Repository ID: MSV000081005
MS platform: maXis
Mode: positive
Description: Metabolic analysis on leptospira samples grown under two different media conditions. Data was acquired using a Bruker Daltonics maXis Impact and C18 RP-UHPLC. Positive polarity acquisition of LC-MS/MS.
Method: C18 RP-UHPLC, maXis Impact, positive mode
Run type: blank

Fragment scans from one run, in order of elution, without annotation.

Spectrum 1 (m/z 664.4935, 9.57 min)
81.0337, 0.048; 87.0466, 1.000; 88.0504, 0.075; 99.0836, 0.035; 115.0807, 0.041
117.0949, 0.205; 145.0900, 0.101; 157.1248, 0.047; 175.1372, 0.114; 200.9611, 0.030
203.1333, 0.194; 204.1395, 0.045; 229.1503, 0.041; 233.1805, 0.099; 261.1772, 0.088
291.2214, 0.044; 319.2173, 0.033; 393.3098, 0.034; 417.2601, 0.037; 515.3306, 0.032
646.4422, 0.035; 661.5347, 0.052

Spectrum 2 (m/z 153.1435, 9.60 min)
96.0838, 0.042; 98.0879, 0.026; 111.0948, 0.043; 112.1032, 0.015; 125.1111, 0.107
153.1440, 1.000

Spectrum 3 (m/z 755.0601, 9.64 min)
81.0314, 0.167; 87.0491, 0.091; 117.0948, 1.000; 133.0896, 0.111; 157.1094, 0.090
175.1387, 0.799; 186.1297, 0.193; 203.1364, 0.088; 233.1814, 0.481; 244.1659, 0.097
291.2270, 0.301; 369.3109, 0.874; 370.3142, 0.235; 371.2515, 0.100

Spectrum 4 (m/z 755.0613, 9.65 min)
87.0468, 0.093; 99.0823, 0.124; 115.0781, 0.093; 117.0944, 1.000; 175.1384, 0.717
176.1441, 0.153; 186.1277, 0.178; 215.1514, 0.098; 233.1818, 0.365; 255.1680, 0.089
291.2268, 0.157; 331.2243, 0.069; 369.3097, 0.806; 370.3151, 0.173; 389.2558, 0.098
447.3125, 0.104

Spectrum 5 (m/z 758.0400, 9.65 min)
87.0474, 0.042; 115.0802, 0.044; 117.0938, 0.225; 133.0901, 0.030; 157.1086, 0.052
175.1392, 0.186; 186.1302, 0.081; 215.1505, 0.037; 233.1823, 0.086; 234.1879, 0.031
291.2324, 0.049; 313.2085, 0.039; 389.2590, 0.043; 447.3072, 0.030; 756.5151, 0.095
758.0413, 1.000

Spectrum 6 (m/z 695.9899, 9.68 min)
81.0327, 0.080; 87.0473, 1.000; 103.0801, 0.042; 117.0949, 0.246; 133.0900, 0.062
141.1676, 0.069; 145.0897, 0.121; 175.1377, 0.126; 200.1280, 0.069; 203.1345, 0.381
226.9576, 0.101; 233.1835, 0.062; 261.1796, 0.081; 359.2084, 0.042; 417.2589, 0.077
675.4622, 0.064; 675.9686, 0.062; 693.4774, 0.048; 693.6299, 0.083

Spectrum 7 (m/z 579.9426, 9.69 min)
87.0471, 0.283; 115.0788, 0.192; 115.1147, 0.205; 117.0961, 0.346; 128.9568, 0.183
158.9706, 0.263; 173.1585, 1.000; 233.1835, 0.181; 283.2760, 0.277; 577.4153, 0.371

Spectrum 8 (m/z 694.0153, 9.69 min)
87.0463, 1.000; 88.0509, 0.038; 117.0940, 0.175; 145.0905, 0.122; 175.1389, 0.094
200.1271, 0.038; 203.1358, 0.244; 226.9625, 0.060; 229.1510, 0.057; 233.1808, 0.048
261.1779, 0.060; 341.1989, 0.053; 359.2228, 0.044; 417.2583, 0.066; 533.3455, 0.057
591.3870, 0.048; 675.4616, 0.048; 675.9719, 0.038; 691.4461, 0.051; 691.5038, 0.068
691.9909, 0.062; 692.4729, 0.042

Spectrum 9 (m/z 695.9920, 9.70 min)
81.0333, 0.057; 87.0465, 1.000; 88.0508, 0.060; 115.0782, 0.049; 117.0940, 0.187
145.0906, 0.088; 157.1273, 0.047; 175.1372, 0.119; 200.1259, 0.073; 203.1339, 0.248
229.1502, 0.040; 233.1813, 0.060; 258.1702, 0.044; 261.1775, 0.108; 341.2070, 0.045
359.2152, 0.040; 417.2579, 0.076; 533.3432, 0.038; 675.4634, 0.071; 675.9709, 0.055
693.4882, 0.041; 693.6329, 0.069

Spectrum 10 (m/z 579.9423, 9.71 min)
87.0470, 0.188; 115.0783, 0.124; 115.1149, 0.350; 117.0959, 0.310; 158.9693, 0.083
173.1591, 1.000; 174.1649, 0.170; 175.1420, 0.139; 231.2016, 0.182; 232.2027, 0.094
233.1852, 0.133; 369.2706, 0.171; 430.2962, 0.111; 447.3228, 0.087; 559.3832, 0.091
563.3953, 0.088; 577.4167, 0.104; 577.4952, 0.096

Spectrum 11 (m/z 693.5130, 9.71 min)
85.1016, 0.028; 87.0463, 1.000; 88.0500, 0.057; 99.0834, 0.030; 117.0951, 0.193
145.0925, 0.066; 175.1387, 0.115; 200.1269, 0.039; 203.1347, 0.295; 216.9267, 0.042
226.9573, 0.045; 233.1835, 0.069; 261.1783, 0.098; 320.2271, 0.034; 341.2012, 0.052
359.2165, 0.046; 399.2445, 0.031; 417.2570, 0.067; 475.3024, 0.055; 533.3472, 0.052
675.4771, 0.036; 691.4877, 0.072

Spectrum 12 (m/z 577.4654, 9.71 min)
115.0782, 0.059; 115.1152, 0.649; 117.0950, 0.606; 173.1588, 1.000; 174.1611, 0.157
175.1385, 0.170; 176.1446, 0.067; 214.1641, 0.056; 231.2006, 0.158; 233.1839, 0.092
289.2498, 0.061; 311.2298, 0.090; 369.2725, 0.102; 371.2480, 0.071; 399.3196, 0.068
427.3134, 0.099; 429.2999, 0.113; 445.3226, 0.063; 574.5130, 0.061; 575.4261, 0.150
